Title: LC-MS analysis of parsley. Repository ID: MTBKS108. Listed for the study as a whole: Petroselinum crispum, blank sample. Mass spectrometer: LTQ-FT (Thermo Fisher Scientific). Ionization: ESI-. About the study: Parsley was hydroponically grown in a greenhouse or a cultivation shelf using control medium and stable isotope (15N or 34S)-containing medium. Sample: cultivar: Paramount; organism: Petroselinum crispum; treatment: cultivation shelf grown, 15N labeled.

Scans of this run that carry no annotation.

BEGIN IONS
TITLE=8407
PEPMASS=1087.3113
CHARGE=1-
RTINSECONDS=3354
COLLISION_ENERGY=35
471.2353 49
479.2019 46
565.4919 43
635.1516 38
709.5397 14
713.8084 11
923.2284 62
925.6079 100
961.1484 24
985.4359 17
1011.6499 17
END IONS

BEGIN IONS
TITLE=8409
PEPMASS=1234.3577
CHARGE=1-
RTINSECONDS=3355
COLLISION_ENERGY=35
640.4135 78
676.0735 50
1057.5371 30
1189.5326 100
1194.3254 72
END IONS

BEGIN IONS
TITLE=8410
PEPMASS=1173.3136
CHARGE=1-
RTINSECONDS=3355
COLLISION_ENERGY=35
564.9276 35
608.3131 41
704.3989 15
841.8835 15
869.5486 33
979.1838 12
997.2507 64
1113.5989 11
1128.5243 39
1129.5515 52
1154.7732 100
END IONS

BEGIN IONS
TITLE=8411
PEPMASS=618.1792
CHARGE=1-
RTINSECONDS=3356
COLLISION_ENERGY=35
307.0950 12
427.2282 22
428.2352 20
429.3569 26
452.2656 11
453.2897 16
469.2358 17
470.2056 30
471.2321 100
472.1857 43
473.2095 96
511.3765 15
515.2136 27
555.2579 15
END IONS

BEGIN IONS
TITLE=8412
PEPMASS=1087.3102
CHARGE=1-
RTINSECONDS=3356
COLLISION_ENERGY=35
384.8691 7
453.4796 6
555.3364 16
617.2560 15
633.5378 16
677.2457 10
707.6249 6
761.1641 10
775.6490 30
820.1536 34
923.2501 100
925.4584 90
1013.2739 9
1027.1920 22
END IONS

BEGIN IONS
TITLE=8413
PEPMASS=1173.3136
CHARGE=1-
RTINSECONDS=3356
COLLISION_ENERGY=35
949.3442 35
997.6212 100
1011.2708 54
1045.3781 25
1076.5237 60
1095.9568 83
1129.1143 56
1130.3257 38
1145.7361 96
1154.1438 24
1155.2908 32
1156.4480 76
END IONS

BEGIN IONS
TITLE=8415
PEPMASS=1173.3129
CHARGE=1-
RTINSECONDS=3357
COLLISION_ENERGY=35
545.1256 10
546.4189 16
704.3220 12
954.3352 29
997.3218 18
1011.6392 9
1050.9847 11
1128.3834 64
1129.1920 100
1130.2993 13
1140.4795 13
1154.3940 39
1157.5858 22
END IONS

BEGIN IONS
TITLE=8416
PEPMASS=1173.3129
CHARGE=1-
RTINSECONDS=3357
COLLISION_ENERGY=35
544.9382 43
934.6549 30
997.5957 53
1085.2571 45
1111.3215 63
1129.0808 100
END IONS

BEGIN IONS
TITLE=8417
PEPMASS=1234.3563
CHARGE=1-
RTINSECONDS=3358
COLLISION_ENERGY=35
524.9392 100
675.4113 15
853.7054 27
877.4628 68
931.0811 78
1025.3285 71
1189.8330 26
1194.1414 19
1197.4929 25
1216.4808 10
END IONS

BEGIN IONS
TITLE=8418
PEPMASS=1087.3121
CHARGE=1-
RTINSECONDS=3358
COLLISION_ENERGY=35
475.4399 38
537.3361 13
588.6362 23
639.1864 18
713.8657 13
761.2924 21
779.4498 20
810.6685 19
905.5544 25
923.1453 100
925.7026 92
1043.6550 16
1055.5944 23
1069.3652 78
END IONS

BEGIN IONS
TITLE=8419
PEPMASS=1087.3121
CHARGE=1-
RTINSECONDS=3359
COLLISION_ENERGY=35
455.5532 31
523.6146 28
618.2074 14
619.3087 25
639.2247 18
713.6849 28
745.4413 16
923.3632 27
924.4630 42
925.6564 100
926.4930 21
1002.1721 20
1043.4170 27
1069.1200 33
END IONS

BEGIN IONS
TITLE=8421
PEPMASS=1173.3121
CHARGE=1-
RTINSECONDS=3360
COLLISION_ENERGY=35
450.2956 30
545.5447 34
834.4077 26
891.3820 26
902.4104 43
949.5350 75
1010.2075 17
1084.2728 16
1094.1456 12
1101.5151 100
1129.1979 39
1154.7383 21
END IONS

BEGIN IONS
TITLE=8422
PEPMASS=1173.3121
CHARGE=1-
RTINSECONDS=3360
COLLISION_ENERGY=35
557.2629 28
615.5134 46
1046.7090 28
1073.5220 36
1098.6201 38
1113.5222 35
1128.8687 100
1151.8159 38
1155.6431 37
END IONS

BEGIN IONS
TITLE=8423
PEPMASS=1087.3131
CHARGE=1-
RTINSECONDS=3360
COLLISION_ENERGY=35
483.6921 18
523.5184 20
530.1701 29
549.4104 26
569.6014 29
713.7760 23
719.4468 15
731.4686 13
923.5421 23
924.4817 29
925.5597 100
926.5621 59
968.5862 14
986.3933 15
END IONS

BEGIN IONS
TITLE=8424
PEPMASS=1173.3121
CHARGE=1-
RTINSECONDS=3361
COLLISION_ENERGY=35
540.1737 92
609.1102 22
845.4308 28
905.5240 51
998.2393 57
1071.2385 22
1142.1973 29
1143.2488 40
1154.9771 100
1156.8907 79
END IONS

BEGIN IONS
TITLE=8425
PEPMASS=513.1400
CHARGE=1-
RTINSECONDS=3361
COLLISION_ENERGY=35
163.0242 65
349.2260 100
469.3666 51
END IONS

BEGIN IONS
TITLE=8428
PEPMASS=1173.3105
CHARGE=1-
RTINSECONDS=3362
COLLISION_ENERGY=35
437.4503 13
488.7061 18
611.0638 27
837.5975 22
998.2531 100
1113.3127 52
1130.7969 19
1157.6716 30
END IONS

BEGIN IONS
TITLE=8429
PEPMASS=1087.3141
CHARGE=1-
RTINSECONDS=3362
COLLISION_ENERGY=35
351.2881 10
537.4982 6
549.6484 8
734.6512 9
745.3441 16
746.6686 6
757.2734 12
793.2370 9
878.4990 7
925.6090 100
926.5038 62
944.3993 9
955.6936 12
1070.4976 7
END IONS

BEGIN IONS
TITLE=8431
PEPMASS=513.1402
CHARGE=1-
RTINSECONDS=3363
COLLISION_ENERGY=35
162.9116 54
226.9631 3
349.1830 100
367.2253 6
469.2593 49
END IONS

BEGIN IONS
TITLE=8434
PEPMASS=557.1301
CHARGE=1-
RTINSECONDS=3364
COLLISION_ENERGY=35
349.2336 6
469.2153 3
513.1447 100
END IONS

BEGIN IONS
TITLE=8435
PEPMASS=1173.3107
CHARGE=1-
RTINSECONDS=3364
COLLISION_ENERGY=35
805.3229 51
1131.0374 38
1155.2697 100
END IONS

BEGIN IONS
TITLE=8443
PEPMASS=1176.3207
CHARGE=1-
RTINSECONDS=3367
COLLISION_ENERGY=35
864.5123 52
1088.4929 100
END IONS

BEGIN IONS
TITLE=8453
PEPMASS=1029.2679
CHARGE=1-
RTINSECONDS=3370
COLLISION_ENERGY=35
573.3361 74
635.6992 60
718.4825 100
END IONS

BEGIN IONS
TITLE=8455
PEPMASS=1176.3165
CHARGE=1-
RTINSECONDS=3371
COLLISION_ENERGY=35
751.1179 100
1046.2847 24
END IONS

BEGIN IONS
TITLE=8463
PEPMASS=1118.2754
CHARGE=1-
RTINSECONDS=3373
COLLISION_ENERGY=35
941.5250 100
END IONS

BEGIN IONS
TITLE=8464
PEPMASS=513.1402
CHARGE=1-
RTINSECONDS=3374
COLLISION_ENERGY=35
162.9489 53
164.0485 21
325.1442 5
326.2111 9
349.1662 67
350.2259 100
368.2775 4
470.1987 43
END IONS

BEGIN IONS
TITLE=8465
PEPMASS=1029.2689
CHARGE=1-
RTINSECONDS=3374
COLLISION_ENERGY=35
517.6393 100
703.1289 92
END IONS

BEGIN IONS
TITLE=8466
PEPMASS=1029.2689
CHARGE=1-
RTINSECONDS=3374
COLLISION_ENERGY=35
824.4802 100
END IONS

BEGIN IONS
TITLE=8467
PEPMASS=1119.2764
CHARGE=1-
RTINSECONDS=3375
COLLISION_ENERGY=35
573.5157 100
1100.1812 42
END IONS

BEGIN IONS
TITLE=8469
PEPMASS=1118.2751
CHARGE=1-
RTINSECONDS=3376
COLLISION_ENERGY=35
928.9868 100
942.9833 94
END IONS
